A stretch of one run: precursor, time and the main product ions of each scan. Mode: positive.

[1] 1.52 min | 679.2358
365.1363 100
337.1055 72
366.1405 16
338.1136 6
367.1415 5
530.5504 3
354.4216 2
507.8760 2
197.0129 2
472.1009 2

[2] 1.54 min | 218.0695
105.0335 100
215.0236 53
195.0545 30
197.0079 27
136.9320 13
207.0624 11
176.9269 10
179.0122 10
204.0523 9
177.0098 8
201.0039 8
106.8657 6
216.0211 5

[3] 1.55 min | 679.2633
365.1372 100
337.1057 50
366.1383 26
338.1067 10
367.1421 5
365.0227 3
223.0355 2
343.1407 2
569.8065 2
350.9774 2
529.4860 2
635.0319 2

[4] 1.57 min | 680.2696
365.1358 100
337.1044 49
366.1425 24
338.1125 10
337.0693 6
367.1404 5
513.2100 3
179.0122 2
513.8358 2

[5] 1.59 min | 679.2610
365.1362 100
337.1055 65
366.1402 21
338.1045 13
365.0668 7
367.1468 5
337.0504 3
589.9738 3
364.9014 2
339.1125 2
611.5426 2
651.5253 2

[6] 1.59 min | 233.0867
105.0334 100
209.0647 65
179.0067 47
209.8066 45
215.0260 39
95.0527 30
199.0053 25
120.9818 21
178.9800 21
196.9897 21
198.8505 21
106.0391 20
197.0142 20
211.9410 20

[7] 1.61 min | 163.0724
163.0751 100
105.0329 87
118.9409 12
78.9972 10
125.0034 7
98.0120 6
100.9892 6

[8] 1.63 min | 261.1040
249.9263 100
178.9594 92
83.9657 77
172.9610 74
235.9505 67
218.9431 59
197.0153 56
152.9679 51
258.9766 49

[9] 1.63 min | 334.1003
149.0597 100
334.0991 19
105.0353 18
160.9906 8
150.0681 7
198.9191 4
325.0578 4
215.0223 3
310.0525 3
151.0596 3
294.0410 3
330.8471 3
99.9857 3
328.1168 2

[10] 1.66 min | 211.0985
149.0588 100
105.0326 42
150.0627 18
106.0370 9
112.0293 7
154.9534 6
186.7973 6
211.0978 6
149.0233 6
86.9521 5
148.8857 5
77.0371 5
200.0771 5
139.1453 4

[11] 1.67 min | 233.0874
209.0634 100
105.0350 50
179.0010 38
218.0778 25
215.0213 21
221.0729 21
106.0427 18
209.0409 15
223.1151 14
157.0266 13
205.0248 13
200.9829 13
214.7923 12
107.0349 12

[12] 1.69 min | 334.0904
149.0591 100
105.0343 10
150.0606 8
127.0070 5
179.0060 3
198.0244 3
255.2308 2

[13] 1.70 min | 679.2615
365.1373 100
337.1042 63
366.1419 19
338.1100 16
365.0948 11
367.1426 8
375.0457 4
529.0436 3
529.3913 3
526.9057 3
478.9366 3
485.8216 3
379.8563 3
586.2458 3

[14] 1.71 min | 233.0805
233.0788 100
105.0335 14
220.9838 5
209.0658 4
209.7749 4
218.0685 4
160.9969 3
215.0107 3
231.0377 3
95.0382 3
201.0402 3
227.9621 3
175.1148 2
197.0083 2

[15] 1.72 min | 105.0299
105.0334 100
77.0369 24
95.0495 21
78.0425 5

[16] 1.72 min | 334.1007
149.0594 100
150.0640 20
334.0958 18
105.0341 13
267.0538 4
302.0497 3
248.1078 3
215.0186 3
287.0876 3
151.1016 3
183.9168 3
319.8869 3
124.9906 3
214.9466 3

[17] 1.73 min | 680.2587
365.1348 100
337.1021 50
366.1392 12
338.1051 7
367.1393 6
339.1166 5
338.0604 3
499.8167 3
364.9354 3
449.9524 3
586.1343 3
380.4248 2
436.9173 2
562.9476 2

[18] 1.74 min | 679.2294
365.1378 100
337.1054 70
366.1365 25
338.1094 9
367.1440 5
286.7216 3
336.9575 3
533.8130 3
357.1054 3
391.0818 3
339.1122 3
367.1178 3
337.0506 3
427.9650 3

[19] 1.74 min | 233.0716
105.0315 100
148.9895 71
215.0218 67
218.0721 65
135.1144 61
168.9776 59
209.1534 59
170.9103 47

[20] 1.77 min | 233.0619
105.0333 100
179.0030 87
209.0664 58
218.0684 28
197.0152 27
181.0419 26
210.0668 25
180.0023 23
175.0050 22
178.0478 22
167.9974 21
229.0931 19
189.9994 18
106.0357 16

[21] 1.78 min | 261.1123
261.1103 100
250.9326 11
189.0054 9
190.9680 6
239.1134 6
163.0749 6
224.0489 5
182.0111 5
203.0933 5
256.0548 5
219.9319 5
239.0312 4

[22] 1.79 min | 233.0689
105.0340 100
209.0672 63
179.0084 37
215.0298 35
218.0766 34
178.9892 22
106.0374 19
160.9925 16
198.0140 16
170.8105 15
155.1022 14
174.0507 13
197.0056 13
118.9255 12

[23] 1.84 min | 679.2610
365.1375 100
337.1044 66
366.1415 18
338.1087 8
365.0775 7
367.1489 6
487.9221 3
267.0609 3
551.4718 3
519.9663 3
595.9864 2
530.3362 2
413.1092 2
319.3845 2

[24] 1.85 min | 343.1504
163.0767 100
105.0335 28
164.0785 18
106.0362 5
283.0240 4
265.9237 3
300.9441 3
269.9934 2
274.2034 2
219.0249 2
321.0242 2

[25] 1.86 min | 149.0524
105.0332 100
106.0380 10
96.9585 5
133.0854 5
130.0035 5
98.9757 4
77.0394 4
104.9948 3

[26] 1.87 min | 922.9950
789.9897 100
677.9753 92
247.9322 45
565.9663 35
321.9255 24
657.9728 20
341.9377 19
790.9836 19
566.9490 19
433.9392 18
545.9567 17
229.9212 15
453.9578 12
259.9433 12

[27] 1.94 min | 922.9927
789.9897 100
677.9759 49
565.9643 23
247.9309 22
657.9705 17
321.9286 15
545.9482 14
229.9187 13
341.9391 13
246.9239 12
339.9406 12
433.9488 12
245.9355 10
248.9178 9

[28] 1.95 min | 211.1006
149.0587 100
105.0324 57
150.0647 20
187.1298 10
164.9489 7
193.0793 7
106.0418 7
196.0613 6
197.0148 6
171.0662 6
99.0806 5
156.9884 5
124.0889 5
145.9388 5

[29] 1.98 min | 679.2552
365.1362 100
337.1042 60
366.1396 26
338.1111 11
407.0633 3
175.1170 2
480.0208 2
341.2757 2
402.1089 2
479.0827 2
368.7944 2

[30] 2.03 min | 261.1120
261.1129 100
105.0533 13
217.9377 13
105.0309 13
169.1106 12
249.0601 11
193.0523 10
256.9689 8
190.9546 8
258.9200 8
149.0541 7
193.9919 7
236.9486 6
125.0878 6

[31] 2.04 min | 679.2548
365.1367 100
337.1046 47
366.1374 26
338.1168 9
367.1443 4
365.4424 3
472.9045 2
568.6782 2
163.0765 2
336.6785 2
223.9096 2
365.3026 2

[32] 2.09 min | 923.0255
923.0130 100
789.9859 49
677.9784 29
565.9660 18
545.9625 10
678.9783 9
319.9318 9
229.9248 8
247.9313 7
321.9260 7
175.9878 6
433.9449 6
453.9658 6
341.9409 6

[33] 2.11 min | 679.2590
365.1353 100
337.1064 55
366.1439 20
338.1082 9
367.1314 4
365.0814 3
150.0624 3
285.0663 2
281.7477 2

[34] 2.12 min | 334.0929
149.0588 100
105.0347 23
150.0618 20
146.1612 5
197.0125 5
215.0018 4
308.9467 4
291.9748 3
154.9113 3
282.0870 3
209.1465 3
244.8862 3
222.0260 3
241.0322 3

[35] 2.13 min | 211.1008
149.0595 100
105.0346 24
150.0571 13
149.0368 6
175.1112 6
106.0342 5
149.1525 5
183.9343 5
199.0447 5
153.0848 5
149.8618 3
99.9864 3
166.1208 3

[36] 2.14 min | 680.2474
365.1353 100
337.1044 66
366.1396 27
338.1021 8
367.1386 5
337.0631 4
672.7505 4
243.1037 3
365.0513 3
80.9501 3
336.9935 2
355.9113 2
513.9625 2
123.0805 2

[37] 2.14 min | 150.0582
105.0334 100
132.0033 20
106.0377 15
104.0155 8
124.0293 8
108.9901 8
85.9470 8
118.0637 6

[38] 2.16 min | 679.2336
365.1371 100
337.1068 65
366.1417 24
338.1071 16
337.0062 4
243.1025 4
426.8275 3
351.4018 3
431.0018 3
431.4658 3
163.0692 3
341.0515 2
337.0516 2
348.9677 2

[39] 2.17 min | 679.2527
365.1364 100
337.1052 63
366.1392 19
338.1093 10
365.0468 4
367.1387 4
339.1087 2
337.0338 2

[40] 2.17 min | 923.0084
923.0110 100
789.9897 59
677.9770 51
565.9637 21
321.9275 13
790.9886 12
545.9550 11
678.9803 9
337.1052 9
451.9505 9
229.9241 8
453.9464 8
247.9302 7
433.9431 7

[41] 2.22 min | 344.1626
163.0752 100
164.0791 21
105.0336 20
318.9567 3
123.0329 3
215.1795 3
282.9600 3
237.9589 3
179.0015 3
325.3997 3
244.9910 3
296.3646 3
149.0598 2
158.1094 2

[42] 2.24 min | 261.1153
185.0787 100
214.0122 55
132.9801 48

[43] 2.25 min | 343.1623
163.0755 100
105.0337 33
164.0783 15
149.0621 4
252.9265 3
228.8664 2
202.8853 2
247.0814 2
283.0337 2

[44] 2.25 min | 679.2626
365.1363 100
337.1074 48
366.1406 18
338.1122 7
367.1350 4
461.5370 3
364.2668 2

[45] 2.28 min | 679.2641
365.1369 100
337.1050 64
366.1418 15
338.1064 7
336.9117 3
470.0821 3
640.5150 3
429.9741 3
368.7879 2
509.2956 2
517.6789 2
338.2870 2
83.0258 2
631.6017 2

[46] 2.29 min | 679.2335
365.1356 100
337.1059 48
366.1439 25
338.1060 18
367.1443 3
571.0330 3
592.9305 3
567.8914 2
578.0023 2
208.7741 2
379.8804 2
408.0704 2
337.8998 2

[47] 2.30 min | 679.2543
365.1359 100
337.1048 64
366.1383 30
338.1028 7
431.8914 3
105.0359 3
553.9102 3
569.8960 3
536.2846 3
163.0809 2
367.1406 2
364.9539 2
378.9335 2
543.4325 2

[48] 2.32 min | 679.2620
365.1359 100
337.1045 49
366.1422 24
338.1097 12
339.1102 3
86.0180 3
367.1411 2

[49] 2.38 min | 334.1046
149.0587 100
105.0345 9
150.0646 7
285.0627 4
118.9204 4
317.1813 4
99.1152 3
299.0307 3
151.0669 3
313.0596 3
330.8418 3
160.9897 3
173.0191 3
291.9565 3

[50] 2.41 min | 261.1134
191.9244 100
256.9414 68
258.0323 68
207.1444 62
208.0569 62
212.0891 62
202.9243 55
249.0516 53
240.9297 51
227.0547 47
219.0193 43
191.9892 34
194.9577 34

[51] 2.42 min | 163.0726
163.0752 100
105.0338 41
86.9543 9
104.9963 6

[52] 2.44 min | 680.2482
365.1375 100
337.1043 43
366.1360 24
338.1046 11

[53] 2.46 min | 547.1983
337.1053 100
233.0790 24
338.1024 10
223.0687 4
247.9364 3
470.0261 3
336.9984 3
234.0778 3
339.1073 3
389.0865 2
460.9379 2
266.0947 2
365.0250 2

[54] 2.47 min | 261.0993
83.0871 100
236.9545 92
203.0941 72
247.0836 67
196.9978 64
77.0389 61
218.9127 61
215.0166 58
105.0347 56
192.8865 56
259.2076 56
179.0012 53
227.0329 50

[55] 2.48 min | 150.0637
105.0331 100
150.0626 76
106.0372 21
132.0023 19
84.9620 14
104.0090 12
105.0127 11
126.9966 8

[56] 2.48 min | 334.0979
149.0595 100
334.0994 18
150.0638 15
105.0337 11
215.0215 4
197.0120 3
149.0174 3
248.0738 3
125.0606 2
282.0937 2
331.1311 2

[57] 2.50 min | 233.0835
209.0647 100
105.0333 88
207.0219 30
179.0023 29
225.9641 29
160.1169 24
174.9679 24
166.9968 23
197.0079 23
172.9590 20
211.9364 20
84.9587 19
209.0286 18

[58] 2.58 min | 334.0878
149.0595 100
150.0631 18
105.0353 16
151.0678 3
197.0111 3
299.2948 3
191.9745 3
330.9957 3
151.0291 3
190.8879 3
211.0616 3
200.0869 3
250.0519 3
273.0811 2

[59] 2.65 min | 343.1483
163.0754 100
105.0333 22
164.0766 11
149.0580 4
106.0349 4
162.9036 3
341.2667 2
311.9647 2
333.0545 2
283.0117 2

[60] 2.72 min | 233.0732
105.0326 100
209.0640 65
215.0223 32
205.0331 22
219.0503 22
210.9301 21
227.9597 20
200.0304 19
142.9466 18
160.9890 17
194.9991 15
178.9843 14
228.9649 14
179.0399 10

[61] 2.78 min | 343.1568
163.0757 100
105.0330 32
164.0807 16
268.0327 3
149.0588 3
281.1190 3
309.0626 3
338.0101 3
197.0125 3
215.0144 3
306.8524 2
216.0165 2
195.0113 2
160.9940 2

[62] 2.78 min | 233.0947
105.0345 100
215.0284 99
209.0672 56
160.9763 52
118.9410 40
163.0067 37
197.0132 37
160.0949 32
218.0739 29
179.0007 28
118.9181 25

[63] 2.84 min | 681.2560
365.1361 100
337.1049 56
366.1411 24
338.1052 7
130.9897 3
367.1459 2

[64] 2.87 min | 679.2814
365.1344 100
337.1052 55
366.1398 31
338.1104 11
337.0678 5
296.8123 4
367.1371 4
365.0128 3
173.9080 3
606.0706 3
364.9683 3
485.9836 2
494.8689 2
499.8620 2

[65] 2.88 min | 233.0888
215.0256 100
197.0113 73
178.9975 59
165.0533 29
218.0759 28
145.0661 27
161.9935 27
178.9548 24
179.0684 23
143.1403 22
77.0367 20
159.0929 19
105.0302 18
168.9725 18

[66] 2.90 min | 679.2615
365.1369 100
337.1048 47
366.1371 23
338.1078 6
420.4637 3
367.1267 3
577.6802 3
570.6171 3
366.1873 3
610.8693 2
486.3826 2
453.5443 2
617.3849 2
338.0449 2

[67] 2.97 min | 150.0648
105.0345 100
150.0641 72
118.0328 10
95.0523 9
145.0308 8
80.9910 8
128.0236 7
144.9825 7
106.0348 6

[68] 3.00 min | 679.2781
365.1361 100
337.1051 52
366.1377 29
338.1051 13
367.1424 5
368.1382 4
243.0997 3
339.1101 3
323.2155 3
495.0460 2
237.7450 2
577.7042 2
379.7008 2
496.9850 2

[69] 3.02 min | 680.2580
365.1382 100
337.1042 33
366.1372 21
338.1064 8
365.0867 4
487.2203 2
367.1534 2

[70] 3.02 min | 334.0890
149.0600 100
150.0643 13
215.0245 8
233.0882 6
105.0263 5
178.9989 4
331.2358 4
278.8651 4
331.9699 4
319.1335 3
93.0692 3
295.1829 3
312.0835 3
245.0739 3

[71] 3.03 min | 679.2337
365.1355 100
337.1050 53
366.1389 16
338.1082 10
338.0822 3
557.0906 3
339.1194 3
365.0563 2
201.7613 2
367.1401 2
243.0988 2

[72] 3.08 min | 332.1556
149.0591 100
105.0314 11
150.0585 11
149.0358 8
77.0374 5
298.8074 4
217.0394 3
151.0696 2
282.0813 2
205.0471 2
250.8867 2
125.0745 2
268.0290 2
295.2326 2

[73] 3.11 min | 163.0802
163.0765 100
105.0327 53
160.0690 10
145.1056 8
116.9700 6
99.9480 5

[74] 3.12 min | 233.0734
105.0364 100
197.0139 35
222.1099 26
198.0145 25
209.0609 24
179.9710 22
217.8982 19
106.0351 18
151.9355 18
160.9888 17
144.9949 16
149.0621 15
211.0920 15
151.1074 12

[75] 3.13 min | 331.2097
149.0593 100
331.2050 13
150.0634 11
105.0330 6
246.9267 2
85.1038 2

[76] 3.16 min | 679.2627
365.1372 100
337.1070 43
366.1433 20
338.1105 11
367.1426 3

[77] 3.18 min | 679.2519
365.1357 100
337.1058 75
366.1409 36
338.1132 11
243.0971 5
337.0691 5
584.0482 4
367.1356 3
582.9614 3
595.2485 3
339.1079 3
332.3571 2
557.9595 2
472.9544 2

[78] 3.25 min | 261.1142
200.0847 100
249.0504 95
184.9697 90
154.9434 75
211.0814 67
167.0276 63
249.0253 60
254.1080 60
86.0950 58
148.0642 50
231.0257 48
175.0799 45
172.9482 42

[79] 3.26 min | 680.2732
365.1346 100
337.1033 42
366.1389 27
367.1457 5
338.1087 4
476.9601 3
130.9141 2
339.1079 2
417.9759 2

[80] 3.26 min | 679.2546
365.1377 100
337.1070 51
366.1443 21
338.1051 14

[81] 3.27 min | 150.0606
105.0331 100
150.0623 51
106.0371 18
139.9813 11
95.0487 9
132.0076 9
123.9630 8
127.9897 8
77.0353 6
95.9178 5

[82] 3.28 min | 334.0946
149.0601 100
334.0927 13
150.0619 9
105.0333 8
332.2106 3
106.0485 2
215.0185 2
89.0635 2
151.0999 2
289.0454 2
290.8706 2

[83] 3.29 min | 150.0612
150.0631 100
105.0343 80
77.0389 9
119.0083 8
137.0542 7
130.9664 5
146.0326 5
106.0341 5
82.0148 4
78.0416 3
95.0456 3
122.0206 3

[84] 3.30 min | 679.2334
365.1351 100
337.1039 50
366.1347 20
338.1085 16
366.0807 4
337.0369 3
365.0569 3
367.1474 2
368.1429 2
116.1492 2

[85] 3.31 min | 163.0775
163.0756 100
105.0335 33
106.0111 13
95.0084 10
140.0297 10
157.9944 9
116.0570 8
160.0630 8
113.9633 8
151.0676 8
139.9779 7
116.9711 5

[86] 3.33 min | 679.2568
365.1367 100
337.1049 49
366.1371 18
338.1106 10
105.0340 4
367.1425 3
243.1002 2
365.2325 2
586.0517 2
186.0806 2
518.0889 2
589.0295 2
220.9650 2
230.2186 2

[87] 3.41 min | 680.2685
365.1364 100
337.1041 50
366.1413 25
338.1082 12
367.1389 3

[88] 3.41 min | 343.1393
163.0750 100
105.0336 24
164.0777 18
81.0759 4
258.0205 4
163.0408 3
178.9687 2
165.0821 2
221.1256 2
262.8721 2
149.0608 2
197.0074 2
235.9674 2

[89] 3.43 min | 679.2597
365.1361 100
337.1050 72
366.1363 23
338.1034 12
339.1089 6
367.1378 4
526.9219 4
589.9061 4
521.5831 3
81.0266 3
365.0201 3
350.3624 3
613.0469 3
508.7231 2

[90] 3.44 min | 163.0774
163.0760 100
105.0329 56
128.0433 10
106.0363 7
119.9679 7
77.0433 7
105.0093 7
101.9879 6
117.0540 6
147.9940 5
153.9848 5
136.0391 4

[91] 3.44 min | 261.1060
181.0244 100
217.9935 76
252.9255 62
143.0367 57
178.9497 57
198.9568 52
237.0861 52
253.1233 48
256.9506 48
257.1057 45
84.9585 43
160.9911 38
224.0196 38

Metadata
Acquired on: maXis
Study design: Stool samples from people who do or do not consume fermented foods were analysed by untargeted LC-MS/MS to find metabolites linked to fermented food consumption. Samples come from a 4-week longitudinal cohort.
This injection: run type: blank
Study: Danone fermentation study
Tags: fecal, fermentation, fermented foods
